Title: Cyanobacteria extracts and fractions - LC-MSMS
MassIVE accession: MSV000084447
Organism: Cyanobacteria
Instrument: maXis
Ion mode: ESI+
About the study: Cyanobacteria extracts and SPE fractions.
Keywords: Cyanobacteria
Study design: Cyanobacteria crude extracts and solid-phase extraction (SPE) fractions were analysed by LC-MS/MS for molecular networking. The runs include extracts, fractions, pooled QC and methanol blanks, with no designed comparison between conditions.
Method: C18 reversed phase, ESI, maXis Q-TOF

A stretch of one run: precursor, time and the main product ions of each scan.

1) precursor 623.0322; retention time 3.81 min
mass/charge	Abundance
289.9308	52
331.9443	94
351.9512	88
393.9629	196
413.9694	119
415.9668	113
455.9830	162
457.9776	56
475.9898	176
477.9859	301
478.9849	47
540.0040	829
541.0067	99
558.0148	260
559.0181	37
623.0323	1000

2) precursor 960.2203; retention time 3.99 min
mass/charge	Abundance
158.9414	79
339.1858	456
340.1908	57
341.1997	262
342.1994	77
343.2090	48
357.1988	111
502.8842	47
622.0256	53
644.0129	1000
645.0143	87
678.9792	47

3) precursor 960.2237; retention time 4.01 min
mass/charge	Abundance
226.9350	41
337.1664	50
339.1846	437
340.1860	168
341.1943	113
342.2034	72
343.2081	53
357.1949	77
358.2001	48
644.0100	1000
645.0136	69

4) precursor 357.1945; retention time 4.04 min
mass/charge	Abundance
136.0395	819
188.9013	169
206.9084	178
214.8945	169
220.9186	232
313.1921	171
314.2260	401
355.1754	553
355.2209	174
355.2685	161
357.1893	1000

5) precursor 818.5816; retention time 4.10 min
mass/charge	Abundance
86.0672	33
114.0657	208
142.0626	866
143.0665	99
196.1137	244
197.1172	83
227.1599	235
228.1597	49
255.1563	272
256.1648	62
340.2505	537
341.2544	130
342.2631	37
453.3384	859
454.3428	281
455.3435	31
566.4272	1000
567.4272	310

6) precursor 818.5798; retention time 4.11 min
mass/charge	Abundance
114.0646	244
142.0630	1000
143.0658	85
196.1144	287
227.1592	211
228.1633	52
255.1557	330
256.1594	82
340.2492	575
341.2530	156
368.2496	44
453.3388	792
454.3398	276
566.4248	779
567.4296	279
568.4293	50

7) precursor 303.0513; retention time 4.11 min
mass/charge	Abundance
79.0232	101
87.9921	991
93.0388	65
105.0416	70
116.0272	1000
117.0315	98
130.9746	81
133.0807	97
148.0047	80
148.9904	153
162.9038	58
167.0042	132
183.9837	69
192.8953	64
211.1188	56
274.9288	58
280.9258	71
303.0520	105

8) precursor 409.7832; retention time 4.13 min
mass/charge	Abundance
86.0465	50
86.0667	309
114.0651	460
142.0630	1000
143.0663	56
156.0799	284
157.1148	82
162.8979	66
180.9077	63
196.1144	442
227.1563	293
253.1395	803
254.1445	129
255.1545	808
283.7154	51
340.2525	461
341.2525	142
368.2371	72

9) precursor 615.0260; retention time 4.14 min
mass/charge	Abundance
84.0509	1000
121.0768	143
165.0703	115
167.0856	642
201.9778	182
203.1256	105
203.9735	174
255.9386	156
257.9327	116
261.1363	121
299.0368	512
301.0339	318
313.1717	139
327.0307	120
329.0286	144
521.3253	127
613.3895	598
615.0253	175

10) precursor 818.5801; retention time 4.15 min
mass/charge	Abundance
86.0680	50
114.0655	342
142.0629	897
143.0694	73
168.9963	52
196.1157	470
215.0992	63
215.1212	42
227.1585	272
255.1564	292
340.2488	612
341.2518	115
355.0616	74
453.3412	1000
454.3433	305
566.4243	831
567.4305	280

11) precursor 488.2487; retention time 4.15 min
mass/charge	Abundance
105.0436	64
150.0667	66
247.9420	53
291.1584	53
328.8807	64
342.2173	44
373.1449	41
374.1596	92
415.1609	120
429.2231	39
486.3277	45
488.2486	1000

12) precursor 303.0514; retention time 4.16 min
mass/charge	Abundance
59.9566	35
84.9304	64
87.9921	1000
88.9952	62
89.9870	115
93.0396	37
95.0575	37
116.0268	940
119.0601	89
130.9750	45
148.0030	56
149.0720	40
157.0799	32
160.0964	43
186.9918	47
303.0522	76
